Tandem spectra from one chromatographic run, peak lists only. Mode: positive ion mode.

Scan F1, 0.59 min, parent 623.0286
[287.9456,4.0]
[289.9434,6.8]
[290.9268,3.9]
[291.9395,4.1]
[331.9534,12.1]
[333.9473,4.0]
[351.9610,7.2]
[353.9553,4.0]
[393.9703,22.3]
[395.9638,3.9]
[413.9774,12.2]
[415.9718,11.9]
[455.9866,15.2]
[457.9823,6.0]
[475.9932,19.9]
[477.9887,33.6]
[478.9862,4.2]
[540.0057,84.7]
[541.0084,9.5]
[558.0166,30.7]
[559.0210,4.2]
[623.0326,100.0]

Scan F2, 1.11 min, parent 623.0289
[269.9345,4.5]
[289.9438,6.7]
[291.9413,5.9]
[331.9521,10.3]
[349.9661,4.2]
[351.9601,10.6]
[373.9652,4.6]
[391.9753,3.8]
[393.9701,19.3]
[413.9754,12.6]
[415.9711,13.6]
[455.9831,19.0]
[457.9864,5.4]
[475.9949,21.0]
[477.9921,34.2]
[478.9805,3.8]
[496.0002,3.9]
[540.0059,87.9]
[541.0112,8.1]
[558.0160,31.5]
[559.0166,4.4]
[623.0294,100.0]

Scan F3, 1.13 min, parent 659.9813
[122.9219,32.0]
[124.9236,16.8]
[174.9358,42.8]
[180.8914,38.2]
[190.9054,15.9]
[226.9477,45.7]
[242.9242,100.0]
[244.9241,9.3]
[248.8805,27.8]
[250.8745,14.2]
[252.8897,9.4]
[258.8964,27.8]
[274.8770,12.2]
[300.9014,12.7]
[316.8680,37.5]
[318.8724,12.6]
[322.8227,10.1]
[340.8569,9.5]
[368.8839,12.2]
[384.8499,15.1]
[430.9164,17.6]
[462.8506,18.4]

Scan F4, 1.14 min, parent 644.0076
[106.9512,3.5]
[122.9225,6.0]
[124.9300,2.8]
[174.9377,6.0]
[207.0493,6.7]
[216.9269,3.7]
[226.9531,25.0]
[232.9067,12.0]
[236.9041,3.7]
[242.9264,14.7]
[258.8944,3.2]
[260.8988,3.2]
[300.9003,7.1]
[304.8916,6.4]
[306.8441,3.6]
[343.0284,4.3]
[362.9351,4.3]
[368.8959,3.1]
[378.9120,3.3]
[424.8967,3.0]
[430.9163,5.1]
[644.0101,100.0]

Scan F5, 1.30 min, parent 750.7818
[106.9499,9.2]
[122.9234,40.0]
[124.9223,5.6]
[174.9359,11.5]
[190.9098,23.6]
[206.8876,9.2]
[226.9502,10.5]
[242.9241,67.8]
[258.8975,100.0]
[259.9041,4.8]
[260.8966,14.5]
[274.8730,33.2]
[276.8720,6.4]
[310.9139,4.4]
[326.8875,11.8]
[342.8568,5.9]
[378.8974,8.7]
[394.8751,21.7]
[410.8439,3.8]
[446.8865,9.4]
[462.8616,7.6]
[478.8324,5.3]

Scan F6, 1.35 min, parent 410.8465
[104.9921,5.0]
[122.9243,100.0]
[124.9220,9.2]
[135.9779,4.6]
[155.1263,3.9]
[167.0824,4.2]
[177.0582,4.5]
[190.9107,19.4]
[206.8845,13.7]
[207.0275,5.8]
[207.0480,10.5]
[221.0968,3.9]
[248.0625,4.7]
[252.1318,4.6]
[264.0632,4.6]
[273.0311,4.6]
[276.0978,7.4]
[283.0954,5.2]
[327.1617,5.5]
[342.0976,4.0]
[365.0739,4.0]
[395.1626,4.9]

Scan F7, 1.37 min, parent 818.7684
[106.9508,13.7]
[122.9249,41.0]
[151.9459,17.4]
[174.9331,13.2]
[190.9126,19.3]
[223.0237,7.2]
[242.9252,55.7]
[258.8977,100.0]
[260.8974,15.7]
[264.0357,8.6]
[274.8678,28.7]
[276.8692,8.4]
[278.0870,10.8]
[290.8374,10.2]
[305.0047,7.6]
[378.9008,14.3]
[384.9805,8.4]
[394.8708,29.1]
[410.8577,14.8]
[430.9173,7.4]
[447.8884,7.2]
[462.8577,10.8]

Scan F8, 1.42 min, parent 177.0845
[97.9915,7.0]
[102.0537,4.9]
[138.9478,13.2]
[141.9551,6.9]
[156.9060,4.3]
[156.9592,12.1]
[158.9611,10.0]
[173.0942,5.0]
[174.9749,100.0]

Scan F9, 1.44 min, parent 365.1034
[100.0754,3.2]
[137.0433,2.2]
[147.0744,2.2]
[152.0543,2.9]
[167.0825,1.9]
[170.0475,3.0]
[171.0814,2.0]
[183.0763,2.9]
[191.0386,2.0]
[197.9302,2.0]
[203.0552,11.9]
[217.0841,2.4]
[226.0289,2.1]
[227.1083,3.0]
[236.9242,2.6]
[249.0668,2.4]
[268.0823,1.9]
[288.1406,1.9]
[300.8871,2.6]
[345.1606,2.3]
[346.1600,1.9]
[365.1053,100.0]

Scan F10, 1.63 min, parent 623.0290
[125.9905,3.6]
[287.9465,3.4]
[289.9427,6.7]
[290.9274,3.8]
[291.9400,3.9]
[331.9528,10.5]
[351.9578,7.5]
[391.9729,3.7]
[393.9721,20.1]
[395.9633,4.5]
[413.9766,14.0]
[415.9721,12.6]
[455.9878,13.9]
[457.9851,4.7]
[475.9922,16.2]
[477.9899,30.4]
[478.9905,4.9]
[540.0060,72.2]
[541.0120,8.7]
[558.0189,22.1]
[559.0255,4.4]
[623.0321,100.0]

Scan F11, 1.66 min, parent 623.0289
[269.9414,4.0]
[289.9430,6.5]
[290.9257,4.6]
[329.9600,3.9]
[331.9520,11.2]
[351.9616,5.4]
[365.1054,3.7]
[393.9706,15.7]
[395.9673,3.5]
[413.9753,7.2]
[415.9733,10.0]
[455.9871,16.9]
[457.9839,5.9]
[475.9932,15.7]
[477.9905,30.8]
[540.0059,79.9]
[541.0069,8.6]
[558.0151,23.1]
[559.0232,4.0]
[623.0318,100.0]

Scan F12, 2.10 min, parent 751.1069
[130.0870,54.2]
[131.1149,4.0]
[132.0641,7.1]
[206.0862,3.2]
[210.9299,2.8]
[213.0857,3.7]
[220.9164,2.7]
[228.1010,3.7]
[261.9078,3.1]
[309.1230,4.1]
[326.0517,3.7]
[329.1872,3.8]
[365.1134,4.3]
[436.8677,2.7]
[443.0907,2.7]
[507.1796,3.1]
[540.0244,3.1]
[540.8802,2.8]
[622.0273,100.0]
[622.1102,4.2]
[623.0360,13.1]
[689.2026,2.8]

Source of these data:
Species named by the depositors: Colostethus panamansis
MS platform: maXis
Study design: Bacterial isolates cultured from the skin of Panamanian rocket frogs were extracted and profiled by LC-MS/MS to map metabolites onto a 3D frog model. Isolates come from dorsal and ventral body regions of four frogs. Controls include an R2A medium blank and pure compounds.
Medium: R2A broth
Extract: ethyl acetate
Setting: ventral skin
Title: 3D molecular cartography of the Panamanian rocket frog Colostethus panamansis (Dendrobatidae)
